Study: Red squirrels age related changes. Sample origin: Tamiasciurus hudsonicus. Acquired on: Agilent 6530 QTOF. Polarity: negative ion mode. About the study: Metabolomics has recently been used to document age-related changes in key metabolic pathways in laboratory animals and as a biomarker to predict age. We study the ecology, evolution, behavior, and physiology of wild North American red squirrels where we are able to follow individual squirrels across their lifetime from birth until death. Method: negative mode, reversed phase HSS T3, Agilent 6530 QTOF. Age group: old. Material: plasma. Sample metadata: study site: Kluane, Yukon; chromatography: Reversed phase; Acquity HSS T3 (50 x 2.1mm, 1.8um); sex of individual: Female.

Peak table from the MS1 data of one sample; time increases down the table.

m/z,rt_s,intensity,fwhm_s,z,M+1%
203.972,1562,3.1e3,23,-,-
164.922,1562,1.8e3,6,-,-
872.592,1562,1.2e3,14,1,64
162.839,1562,1.2e3,20,-,-
690.581,1563,3.7e3,11,1,51
102.939,1563,2.5e3,7,-,-
138.895,1563,1.8e3,34,-,-
794.562,1563,1.5e3,8,-,-
201.888,1563,1.5e3,16,-,-
219.954,1563,1.2e3,19,-,-
362.946,1563,3.0e3,23,1,31
786.556,1564,3.5e3,6,1,60
700.608,1564,2.2e3,11,1,52
820.599,1564,1.3e3,6,-,-
843.655,1564,4.8e3,6,1,66
911.643,1564,1.6e3,7,-,-
677.493,1565,2.9e3,7,1,50
834.621,1565,1.2e3,8,1,76
842.628,1565,2.6e3,7,-,-
352.917,1565,2.0e3,29,-,-
193.943,1565,1.2e3,13,-,-
221.904,1566,1.3e3,23,-,-
660.571,1567,7.7e3,6,1,45
754.574,1567,6.0e3,9,1,47
670.599,1567,4.2e3,6,1,48
866.628,1567,2.6e3,6,1,56
671.600,1567,1.7e3,8,1,30
303.900,1567,1.3e3,12,-,-
184.908,1567,1.4e3,16,-,-
914.596,1568,4.2e3,5,1,58
818.628,1568,4.0e3,6,1,55
828.656,1568,3.7e3,5,1,49
846.575,1569,2.6e3,5,1,58
226.979,1569,1.3e3,4,-,-
908.632,1570,1.3e3,3,-,-
101.025,1572,2.4e3,30,-,-
717.437,1572,1.6e3,6,1,60
780.352,1572,1.5e3,8,-,-
722.525,1572,1.3e3,7,-,-
242.943,1572,1.4e3,27,-,-
663.523,1573,6.6e3,6,1,49
792.611,1573,3.3e3,8,1,49
716.595,1573,1.9e3,8,1,55
778.361,1573,1.2e3,8,-,-
860.593,1574,1.8e3,5,-,-
812.569,1574,2.8e3,11,1,65
704.560,1574,2.5e3,6,1,50
766.573,1574,1.5e3,6,1,53
854.650,1575,2.0e3,5,-,-
816.611,1575,1.9e3,12,1,69
864.538,1576,1.9e3,6,1,52
846.623,1576,5.4e3,8,1,50
796.553,1576,4.0e3,7,1,55
884.633,1576,3.2e3,10,1,59
914.604,1576,1.5e3,9,-,-
844.652,1577,3.4e3,7,1,49
940.616,1577,2.8e3,6,1,66
786.524,1577,2.2e3,6,1,40
182.900,1577,1.5e3,40,-,-
855.660,1577,1.2e3,6,-,-
348.952,1577,1.3e3,6,-,-
255.232,1577,1.2e3,132,-,-
782.563,1578,4.1e3,5,1,62
303.898,1578,1.8e3,16,-,-
686.586,1578,1.5e3,6,1,58
221.903,1578,1.2e3,12,-,-
848.623,1579,1.5e3,8,1,45
184.905,1579,1.3e3,8,-,-
859.627,1579,1.2e3,4,-,-
742.573,1579,2.6e3,6,-,-
164.926,1580,2.0e3,6,-,-
278.875,1580,1.6e3,27,-,-
268.849,1580,1.3e3,11,-,-
278.877,1580,1.3e3,4,-,-
831.611,1580,1.2e3,3,-,-
102.939,1581,2.9e3,9,-,-
830.595,1582,2.1e3,7,-,-
183.858,1582,1.4e3,8,-,-
188.901,1582,1.3e3,7,-,-
173.930,1582,4.9e3,3,-,-
132.872,1582,1.4e3,8,-,-
183.855,1582,1.2e3,12,-,-
205.840,1583,2.3e3,13,-,-
207.836,1583,2.2e3,16,-,-
230.872,1583,2.2e3,9,-,-
200.860,1583,2.1e3,11,-,-
284.877,1584,1.5e3,9,-,-
184.909,1584,1.4e3,6,-,-
259.872,1584,1.3e3,10,-,-
583.281,1584,1.2e3,31,-,-
860.549,1584,1.7e3,5,-,-
802.564,1584,1.5e3,8,1,55
102.942,1585,2.9e3,4,-,-
132.870,1585,1.4e3,22,-,-
448.893,1585,1.2e3,15,-,-
201.887,1585,1.6e3,14,-,-
242.944,1585,1.2e3,11,-,-
289.919,1586,1.9e3,28,-,-
173.958,1586,3.3e3,3,-,-
348.948,1586,1.3e3,6,-,-
221.903,1587,1.2e3,42,-,-
808.599,1587,2.5e3,9,-,-
192.928,1587,2.2e3,52,-,-
810.584,1587,1.5e3,10,1,59
716.594,1587,1.5e3,6,-,-
954.600,1587,1.4e3,9,1,60
904.576,1588,1.4e3,10,1,59
886.617,1588,3.1e3,8,1,59
890.617,1588,1.4e3,9,-,-
957.605,1589,1.5e3,9,1,63
809.603,1589,1.2e3,9,-,-
884.514,1589,1.2e3,6,-,-
821.631,1589,6.4e3,8,1,52
967.632,1589,2.9e3,9,-,-
891.614,1589,1.3e3,8,1,62
917.606,1590,3.1e3,9,1,66
889.617,1590,2.9e3,8,-,-
866.553,1590,2.7e3,7,-,-
830.503,1590,2.0e3,6,-,-
860.537,1590,1.5e3,9,1,56
856.528,1590,1.2e3,6,-,-
798.564,1591,7.2e3,7,1,43
788.535,1591,2.3e3,7,1,50
968.635,1591,1.8e3,8,1,42
824.629,1591,1.4e3,7,-,-
780.590,1591,3.0e3,7,1,57
867.556,1591,1.6e3,7,-,-
934.540,1591,1.4e3,8,1,49
830.582,1591,1.3e3,6,-,-
164.922,1593,1.7e3,14,-,-
138.897,1594,1.3e3,9,-,-
348.949,1594,1.3e3,8,-,-
207.923,1594,2.7e3,60,-,-
654.559,1594,2.6e3,6,1,44
750.536,1595,2.5e3,5,1,55
778.575,1595,2.3e3,6,1,45
902.611,1595,1.3e3,8,1,61
834.625,1596,3.7e3,9,1,57
769.623,1596,1.6e3,6,-,-
664.589,1596,1.5e3,7,-,-
173.957,1597,4.2e3,17,-,-
983.621,1597,2.4e3,8,1,63
159.947,1597,2.3e3,55,-,-
632.558,1597,1.9e3,6,1,33
713.535,1597,1.5e3,5,-,-
993.650,1598,5.0e3,8,1,60
943.622,1598,4.6e3,8,1,66
915.633,1598,4.2e3,8,1,56
703.509,1598,2.5e3,6,-,-
987.631,1598,1.9e3,7,1,58
726.534,1598,4.1e3,6,1,54
640.589,1598,2.9e3,5,1,45
173.926,1599,7.0e3,38,-,-
630.559,1599,4.3e3,6,1,46
874.692,1600,1.3e3,6,1,62
971.660,1601,2.6e3,7,1,74
800.571,1601,1.9e3,16,1,71
754.575,1602,2.4e3,6,1,45
289.918,1602,1.8e3,44,-,-
680.575,1602,2.4e3,6,1,49
910.654,1602,1.4e3,8,1,47
768.565,1603,3.2e3,7,-,-
776.551,1603,3.2e3,7,1,68
832.644,1603,2.2e3,11,1,50
200.861,1603,1.3e3,6,-,-
842.672,1604,1.5e3,9,1,51
242.943,1604,1.2e3,20,-,-
226.978,1606,1.5e3,105,-,-
629.493,1607,5.9e3,6,1,47
173.955,1607,2.9e3,7,-,-
639.521,1607,1.3e3,7,1,49
402.855,1607,1.2e3,23,-,-
102.941,1608,3.6e3,33,-,-
929.619,1608,1.8e3,20,-,-
448.893,1608,1.3e3,15,-,-
268.850,1608,1.3e3,19,-,-
643.563,1609,2.1e3,7,-,-
860.638,1609,7.2e3,10,1,58
850.612,1609,1.8e3,11,1,53
652.587,1610,2.2e3,7,1,52
738.533,1610,6.0e3,7,1,59
642.560,1610,5.3e3,7,-,-
928.624,1610,2.8e3,15,-,-
278.875,1610,1.4e3,31,-,-
644.557,1611,2.4e3,7,1,36
207.923,1611,2.1e3,15,-,-
848.602,1611,1.2e3,4,-,-
780.590,1612,3.2e3,7,1,55
259.871,1612,1.3e3,13,-,-
218.954,1613,1.9e3,8,-,-
138.895,1613,1.7e3,15,-,-
848.622,1613,1.2e3,5,1,82
173.958,1614,2.8e3,4,-,-
847.631,1614,1.8e3,14,-,-
830.591,1614,1.2e3,30,-,-
700.602,1614,7.8e3,6,1,47
710.631,1615,4.1e3,6,1,40
679.508,1615,1.3e3,7,1,51
844.643,1615,2.2e3,10,-,-
218.956,1616,1.6e3,34,-,-
